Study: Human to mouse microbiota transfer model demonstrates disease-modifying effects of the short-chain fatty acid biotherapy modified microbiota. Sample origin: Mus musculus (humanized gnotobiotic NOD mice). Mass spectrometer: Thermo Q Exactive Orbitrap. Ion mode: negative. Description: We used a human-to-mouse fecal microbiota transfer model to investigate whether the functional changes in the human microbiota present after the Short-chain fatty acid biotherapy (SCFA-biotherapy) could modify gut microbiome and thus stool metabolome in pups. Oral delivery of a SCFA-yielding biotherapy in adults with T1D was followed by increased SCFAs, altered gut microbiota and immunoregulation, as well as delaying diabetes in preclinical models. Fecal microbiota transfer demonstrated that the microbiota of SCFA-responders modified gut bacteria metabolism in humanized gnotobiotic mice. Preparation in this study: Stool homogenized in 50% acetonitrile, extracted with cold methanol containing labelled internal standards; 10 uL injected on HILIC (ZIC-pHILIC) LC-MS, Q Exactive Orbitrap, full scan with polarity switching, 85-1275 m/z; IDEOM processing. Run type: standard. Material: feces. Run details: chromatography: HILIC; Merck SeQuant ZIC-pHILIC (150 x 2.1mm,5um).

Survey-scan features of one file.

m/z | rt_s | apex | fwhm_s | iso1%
840.6896 | 894 | 3.0e4 | 17 | -
131.0216 | 895 | 1.1e5 | 8 | -
313.8623 | 895 | 3.6e4 | 10 | -
325.8755 | 895 | 3.6e4 | 51 | -
379.8975 | 895 | 3.1e4 | 10 | -
248.4126 | 895 | 3.1e4 | 18 | -
188.9305 | 895 | 3.1e4 | 27 | -
679.5011 | 895 | 3.0e4 | 13 | -
320.8980 | 896 | 4.3e4 | 11 | -
292.9568 | 896 | 4.0e4 | 10 | -
620.7576 | 896 | 3.6e4 | 21 | -
355.8492 | 896 | 3.3e4 | 22 | -
378.8528 | 896 | 3.1e4 | 28 | -
258.9811 | 897 | 4.8e4 | 13 | -
267.9084 | 897 | 3.8e4 | 38 | -
312.9011 | 897 | 3.4e4 | 15 | -
215.0173 | 897 | 3.2e4 | 8 | -
100.9784 | 897 | 3.0e4 | 11 | -
186.9925 | 898 | 4.9e4 | 9 | -
193.0092 | 898 | 4.2e4 | 15 | -
298.9737 | 898 | 4.0e4 | 11 | -
347.0235 | 898 | 3.8e4 | 22 | -
105.9359 | 898 | 3.5e4 | 311 | -
131.0544 | 899 | 1.5e5 | 4 | -
263.0413 | 899 | 5.9e4 | 18 | -
280.9006 | 899 | 5.5e4 | 6 | -
396.8857 | 899 | 3.3e4 | 13 | -
334.3812 | 900 | 3.3e4 | 21 | -
250.1448 | 900 | 3.2e4 | 33 | -
529.7957 | 900 | 3.0e4 | 21 | -
247.9114 | 901 | 1.3e5 | 150 | -
142.9172 | 901 | 1.0e5 | 582 | -
142.0508 | 901 | 3.8e4 | 9 | -
98.0246 | 901 | 3.4e4 | 14 | -
241.0594 | 901 | 1.2e5 | 19 | -
144.0454 | 901 | 4.0e4 | 20 | -
143.0712 | 901 | 3.3e4 | 19 | -
118.0509 | 902 | 1.2e5 | 13 | -
713.4738 | 902 | 9.6e4 | 359 | 49
341.1085 | 902 | 7.3e4 | 14 | -
